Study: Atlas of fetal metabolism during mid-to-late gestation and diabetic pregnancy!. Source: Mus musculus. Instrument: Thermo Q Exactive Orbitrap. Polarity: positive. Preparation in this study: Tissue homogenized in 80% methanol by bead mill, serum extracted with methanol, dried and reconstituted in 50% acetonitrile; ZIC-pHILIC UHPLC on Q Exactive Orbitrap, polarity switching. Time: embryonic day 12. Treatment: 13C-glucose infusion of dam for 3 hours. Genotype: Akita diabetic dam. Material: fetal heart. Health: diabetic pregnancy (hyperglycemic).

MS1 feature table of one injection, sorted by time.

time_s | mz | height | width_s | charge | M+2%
401 | 240.117 | 2.8e4 | 22 | - | -
401 | 218.102 | 2.0e4 | 29 | - | -
401 | 244.048 | 2.0e4 | 16 | - | -
401 | 135.067 | 1.8e4 | 25 | - | -
401 | 244.190 | 1.8e4 | 35 | - | -
401 | 156.102 | 1.5e4 | 13 | - | -
404 | 212.060 | 1.6e5 | 50 | - | -
404 | 212.084 | 1.4e5 | 44 | - | -
404 | 164.029 | 1.2e5 | 16 | - | -
404 | 120.052 | 1.0e5 | 22 | - | -
404 | 200.113 | 8.3e4 | 26 | - | -
404 | 120.030 | 6.9e4 | 13 | - | -
404 | 212.073 | 6.8e4 | 57 | - | -
404 | 320.073 | 6.5e4 | 23 | 1 | -
404 | 212.119 | 6.2e4 | 13 | 1 | -
404 | 212.108 | 6.0e4 | 26 | - | -
404 | 120.082 | 5.9e4 | 22 | - | -
404 | 176.128 | 5.7e4 | 22 | - | -
404 | 307.109 | 5.7e4 | 23 | - | -
404 | 120.071 | 5.7e4 | 16 | - | -
404 | 221.042 | 5.5e4 | 19 | - | -
404 | 278.019 | 4.5e4 | 19 | - | -
404 | 261.138 | 4.0e4 | 23 | - | -
404 | 290.063 | 3.2e4 | 13 | - | -
404 | 375.116 | 3.2e4 | 13 | - | -
404 | 120.084 | 3.2e4 | 13 | - | -
404 | 210.085 | 2.9e4 | 16 | - | -
404 | 260.171 | 2.7e4 | 19 | - | -
404 | 174.076 | 1.7e4 | 26 | - | -
404 | 236.104 | 1.7e4 | 13 | - | -
404 | 468.243 | 1.6e4 | 26 | - | -
404 | 217.179 | 1.4e4 | 22 | - | -
404 | 294.242 | 1.3e4 | 25 | - | -
404 | 170.129 | 1.2e4 | 16 | - | -
407 | 229.118 | 2.2e5 | 54 | 1 | 14
407 | 193.094 | 1.5e5 | 74 | - | -
407 | 444.150 | 1.4e5 | 19 | - | -
407 | 212.105 | 1.4e5 | 44 | - | -
407 | 212.086 | 1.3e5 | 32 | - | -
407 | 176.092 | 1.2e5 | 22 | - | -
407 | 208.078 | 8.6e4 | 19 | 1 | -
407 | 249.037 | 8.4e4 | 16 | - | -
407 | 312.116 | 7.7e4 | 13 | - | -
407 | 416.156 | 7.2e4 | 19 | 1 | -
407 | 358.196 | 7.0e4 | 19 | - | -
407 | 310.112 | 6.7e4 | 19 | - | -
407 | 202.068 | 6.1e4 | 25 | - | -
407 | 142.047 | 5.8e4 | 13 | - | -
407 | 209.069 | 4.8e4 | 23 | - | -
407 | 212.078 | 4.1e4 | 29 | - | -
407 | 235.100 | 3.3e4 | 22 | - | -
407 | 252.048 | 3.2e4 | 64 | - | -
407 | 414.140 | 2.9e4 | 16 | - | -
407 | 246.181 | 2.8e4 | 19 | - | -
407 | 237.107 | 2.5e4 | 22 | - | -
407 | 302.144 | 2.3e4 | 19 | - | -
407 | 251.054 | 2.3e4 | 23 | - | -
407 | 362.101 | 2.2e4 | 16 | - | -
407 | 306.115 | 1.9e4 | 13 | - | -
407 | 186.096 | 1.8e4 | 13 | - | -
407 | 183.097 | 1.7e4 | 26 | - | -
407 | 439.210 | 1.6e4 | 32 | - | -
407 | 84.045 | 1.5e4 | 13 | - | -
411 | 276.191 | 1.9e5 | 19 | - | -
411 | 383.086 | 1.8e5 | 25 | 1 | -
411 | 212.128 | 1.7e5 | 103 | - | -
411 | 210.097 | 1.4e5 | 22 | - | -
411 | 120.080 | 1.3e5 | 16 | - | -
411 | 120.051 | 1.1e5 | 16 | - | -
411 | 245.074 | 7.7e4 | 13 | - | -
411 | 120.062 | 6.8e4 | 25 | - | -
411 | 120.069 | 6.6e4 | 28 | - | -
411 | 290.153 | 6.4e4 | 25 | - | -
411 | 201.159 | 6.1e4 | 40 | - | -
411 | 237.076 | 5.3e4 | 16 | - | -
411 | 219.047 | 5.2e4 | 16 | - | -
411 | 120.100 | 5.0e4 | 19 | - | -
411 | 286.139 | 4.6e4 | 35 | - | -
411 | 474.161 | 4.2e4 | 13 | - | -
411 | 121.063 | 4.0e4 | 19 | - | -
411 | 120.047 | 4.0e4 | 19 | - | -
411 | 181.090 | 3.7e4 | 32 | - | -
411 | 120.056 | 3.7e4 | 19 | - | -
411 | 378.080 | 3.4e4 | 16 | - | -
411 | 245.113 | 3.4e4 | 38 | - | -
411 | 120.073 | 3.3e4 | 19 | - | -
411 | 219.026 | 3.2e4 | 29 | - | -
411 | 502.144 | 3.2e4 | 13 | - | -
411 | 345.187 | 3.0e4 | 19 | - | -
411 | 165.076 | 2.8e4 | 22 | - | -
411 | 287.143 | 2.5e4 | 22 | - | -
411 | 256.175 | 2.2e4 | 35 | - | -
411 | 120.059 | 2.0e4 | 16 | - | -
411 | 188.092 | 1.7e4 | 29 | - | -
414 | 401.214 | 7.9e4 | 25 | - | -
414 | 223.092 | 7.6e4 | 19 | - | -
414 | 162.077 | 5.5e4 | 60 | - | -
414 | 294.118 | 4.0e4 | 22 | - | -
414 | 194.102 | 3.2e4 | 19 | - | -
414 | 346.106 | 3.0e4 | 22 | - | -
414 | 189.087 | 2.7e4 | 25 | - | -
414 | 360.149 | 2.7e4 | 13 | - | -
414 | 333.086 | 2.0e4 | 13 | - | -
414 | 180.044 | 1.7e4 | 26 | - | -
414 | 157.049 | 1.5e4 | 13 | - | -
417 | 773.076 | 1.9e5 | 12 | - | -
417 | 398.032 | 1.7e5 | 24 | - | -
417 | 495.109 | 1.6e5 | 9 | - | -
417 | 523.047 | 1.6e5 | 12 | - | -
417 | 198.097 | 1.2e5 | 38 | 1 | -
417 | 620.123 | 9.5e4 | 9 | - | -
417 | 364.116 | 5.9e4 | 22 | - | -
417 | 223.081 | 5.7e4 | 19 | - | -
417 | 163.978 | 2.0e4 | 19 | - | -
417 | 188.103 | 1.8e4 | 13 | - | -
417 | 186.123 | 1.5e4 | 29 | - | -
420 | 247.140 | 1.7e5 | 22 | - | -
420 | 126.004 | 1.6e5 | 24 | - | -
420 | 219.134 | 1.2e5 | 22 | - | -
420 | 174.087 | 1.1e5 | 28 | - | -
420 | 332.090 | 9.3e4 | 34 | - | -
420 | 196.060 | 7.8e4 | 22 | - | -
420 | 312.139 | 6.5e4 | 22 | - | -
420 | 648.061 | 5.2e4 | 18 | - | -
420 | 135.055 | 4.6e4 | 25 | - | -
420 | 198.124 | 4.4e4 | 22 | - | -
420 | 148.060 | 2.8e4 | 38 | - | -
420 | 141.029 | 2.1e4 | 16 | - | -
420 | 168.123 | 2.0e4 | 32 | - | -
423 | 280.091 | 1.7e5 | 31 | - | -
423 | 170.057 | 1.5e5 | 24 | - | -
423 | 343.153 | 1.4e5 | 24 | - | -
423 | 315.148 | 1.3e5 | 25 | - | -
423 | 92.061 | 1.3e5 | 9 | - | -
423 | 104.107 | 1.1e5 | 12 | - | -
423 | 336.086 | 1.0e5 | 27 | - | -
423 | 751.093 | 9.3e4 | 18 | - | -
423 | 768.121 | 8.0e4 | 15 | 1 | -
423 | 643.105 | 6.0e4 | 15 | - | -
423 | 284.080 | 5.1e4 | 19 | - | -
423 | 337.109 | 5.1e4 | 18 | - | -
423 | 232.081 | 4.9e4 | 15 | - | -
423 | 122.024 | 4.2e4 | 25 | - | -
423 | 185.059 | 4.0e4 | 12 | - | -
423 | 112.040 | 3.6e4 | 28 | - | -
426 | 126.059 | 2.2e5 | 15 | - | -
426 | 393.077 | 2.1e5 | 15 | - | -
426 | 126.018 | 1.9e5 | 18 | - | -
426 | 126.026 | 1.8e5 | 24 | - | -
426 | 258.148 | 1.7e5 | 18 | - | -
426 | 126.028 | 1.2e5 | 21 | - | -
426 | 876.108 | 1.0e5 | 18 | - | -
426 | 98.983 | 1.0e5 | 15 | - | -
426 | 469.197 | 1.0e5 | 24 | - | -
426 | 126.035 | 8.3e4 | 15 | - | -
426 | 125.986 | 7.9e4 | 31 | - | -
426 | 257.079 | 4.8e4 | 12 | - | -
426 | 361.086 | 4.5e4 | 18 | - | -
426 | 71.072 | 4.0e4 | 21 | - | -
426 | 169.044 | 3.7e4 | 12 | - | -
426 | 144.046 | 3.5e4 | 15 | - | -
426 | 143.030 | 3.3e4 | 12 | - | -
429 | 362.083 | 2.2e5 | 21 | - | -
429 | 79.022 | 1.6e5 | 567 | - | -
429 | 127.019 | 1.5e5 | 21 | - | -
429 | 283.109 | 8.1e4 | 18 | - | -
429 | 110.007 | 7.8e4 | 18 | - | -
429 | 131.082 | 7.3e4 | 28 | - | -
429 | 965.155 | 7.2e4 | 15 | - | -
429 | 508.138 | 4.2e4 | 12 | - | -
429 | 151.096 | 4.2e4 | 15 | - | -
429 | 406.127 | 3.9e4 | 18 | - | -
429 | 196.080 | 3.0e4 | 44 | - | -
429 | 169.133 | 2.9e4 | 18 | - | -
429 | 114.055 | 2.8e4 | 21 | - | -
432 | 590.112 | 2.1e5 | 21 | - | -
432 | 258.132 | 2.1e5 | 25 | - | -
432 | 104.107 | 2.1e5 | 15 | - | -
432 | 715.126 | 1.6e5 | 18 | 1 | -
432 | 262.103 | 1.5e5 | 15 | - | -
432 | 90.065 | 1.4e5 | 25 | - | -
432 | 126.002 | 1.4e5 | 12 | - | -
432 | 155.154 | 1.0e5 | 28 | - | -
432 | 446.158 | 9.7e4 | 28 | - | -
432 | 86.096 | 8.2e4 | 25 | - | -
432 | 515.211 | 7.6e4 | 15 | - | -
432 | 252.034 | 7.4e4 | 18 | - | -
432 | 840.140 | 7.3e4 | 15 | - | -
432 | 257.780 | 6.8e4 | 25 | - | -
432 | 90.032 | 5.8e4 | 30 | - | -
432 | 273.082 | 5.1e4 | 31 | - | -
432 | 328.186 | 4.0e4 | 40 | - | -
432 | 90.033 | 3.6e4 | 25 | - | -
432 | 90.050 | 3.4e4 | 15 | - | -
435 | 258.075 | 2.1e5 | 21 | - | -
435 | 126.012 | 8.0e4 | 21 | - | -
435 | 468.108 | 8.0e4 | 18 | - | -
435 | 258.144 | 7.5e4 | 28 | - | -
435 | 151.088 | 7.3e4 | 21 | - | -
435 | 258.439 | 6.2e4 | 21 | - | -
